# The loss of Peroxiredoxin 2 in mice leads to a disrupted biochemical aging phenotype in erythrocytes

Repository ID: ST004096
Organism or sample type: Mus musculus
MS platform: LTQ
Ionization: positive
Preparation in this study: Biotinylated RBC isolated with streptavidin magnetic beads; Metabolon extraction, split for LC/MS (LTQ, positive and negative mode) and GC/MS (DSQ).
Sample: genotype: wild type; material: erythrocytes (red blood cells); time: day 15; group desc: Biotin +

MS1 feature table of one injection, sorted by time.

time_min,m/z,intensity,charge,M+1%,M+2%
6.25,430.2,1.6e4,-,-,-
6.25,730.8,1.5e4,-,-,-
6.25,704.4,1.4e4,-,-,-
6.25,342.4,1.3e4,-,-,-
6.25,491.1,1.2e4,-,-,-
6.26,302.2,5.4e4,-,-,-
6.26,772.4,3.5e4,-,-,-
6.26,286.4,2.9e4,-,-,-
6.26,432.1,2.4e4,-,-,-
6.26,778.0,2.1e4,-,-,-
6.26,266.1,1.9e4,-,-,-
6.26,536.3,1.8e4,-,-,-
6.26,514.4,1.4e4,-,-,-
6.26,898.3,1.4e4,-,-,-
6.26,448.8,1.2e4,-,-,-
6.26,341.4,1.2e4,-,-,-
6.27,635.6,5.5e4,-,-,-
6.27,750.3,5.0e4,-,-,-
6.27,318.7,4.2e4,-,-,-
6.27,826.4,4.2e4,-,-,-
6.27,838.2,3.4e4,-,-,-
6.27,323.3,3.1e4,-,-,-
6.27,758.4,3.1e4,-,-,-
6.27,227.0,2.9e4,-,-,-
6.27,483.9,2.9e4,-,-,-
6.27,319.7,2.8e4,-,-,-
6.27,520.1,2.8e4,-,-,-
6.27,283.1,2.6e4,-,-,-
6.27,721.5,2.5e4,-,-,-
6.27,740.4,2.5e4,-,-,-
6.27,586.4,2.3e4,-,-,-
6.27,275.0,2.3e4,-,-,-
6.27,379.8,1.9e4,-,-,-
6.27,530.2,1.9e4,-,-,-
6.27,546.1,1.9e4,-,-,-
6.27,517.3,1.8e4,-,-,-
6.27,485.2,1.7e4,-,-,-
6.27,657.3,1.6e4,-,-,-
6.27,470.2,1.5e4,-,-,-
6.27,647.4,1.4e4,-,-,-
6.27,381.1,1.4e4,-,-,-
6.27,370.8,1.2e4,-,-,-
6.27,935.7,1.2e4,-,-,-
6.27,686.2,9.7e3,-,-,-
6.27,453.5,4.4e4,-,-,-
6.27,520.7,3.5e4,-,-,-
6.27,408.1,3.5e4,-,-,-
6.27,213.0,3.2e4,-,-,-
6.27,281.0,3.0e4,-,-,-
6.27,850.5,2.7e4,-,-,-
6.27,896.4,1.9e4,-,-,-
6.27,439.2,1.8e4,-,-,-
6.27,553.2,1.8e4,-,-,-
6.27,372.2,1.7e4,-,-,-
6.27,452.3,1.6e4,-,-,-
6.27,238.1,1.6e4,-,-,-
6.27,613.9,1.1e4,-,-,-
6.27,705.2,9.7e3,-,-,-
6.28,410.5,7.1e4,-,-,-
6.28,210.9,4.5e4,-,-,-
6.28,249.0,3.2e4,-,-,-
6.28,407.3,3.1e4,-,-,-
6.28,280.1,3.0e4,-,-,-
6.28,300.1,2.8e4,-,-,-
6.28,405.2,1.7e4,-,-,-
6.28,270.0,1.6e4,-,-,-
6.28,591.1,1.5e4,-,-,-
6.28,648.5,1.1e4,-,-,-
6.28,789.0,9.5e3,-,-,-
6.29,805.7,4.3e4,1,77,-
6.29,326.5,4.1e4,-,-,-
6.29,100.2,3.4e4,-,-,-
6.29,331.9,3.0e4,-,-,-
6.29,233.1,2.6e4,-,-,-
6.29,282.6,2.0e4,-,-,-
6.29,327.7,1.7e4,-,-,-
6.29,399.0,1.5e4,-,-,-
6.30,322.8,2.8e4,-,-,-
6.30,384.9,1.4e4,-,-,-
6.30,809.0,1.1e4,-,-,-
6.30,408.6,2.8e4,-,-,-
6.30,578.0,1.1e4,-,-,-
6.31,229.1,6.4e4,-,-,-
6.31,230.1,2.9e4,-,-,-
6.31,340.4,2.0e4,-,-,-
6.31,606.2,1.2e4,-,-,-
6.32,171.1,6.1e4,-,-,-
6.32,274.1,2.4e4,-,-,-
6.32,202.0,7.4e4,-,-,-
6.32,130.2,5.1e4,-,-,-
6.32,262.1,2.5e4,-,-,-
6.32,190.1,2.4e4,-,-,-
6.32,244.0,2.2e4,-,-,-
6.32,252.0,1.7e4,-,-,-
6.33,231.0,3.1e4,-,-,-
6.33,214.1,2.7e4,-,-,-
6.33,418.5,2.6e4,-,-,-
6.33,254.0,2.5e4,-,-,-
6.33,292.0,2.2e4,-,-,-
6.33,331.0,1.9e4,-,-,-
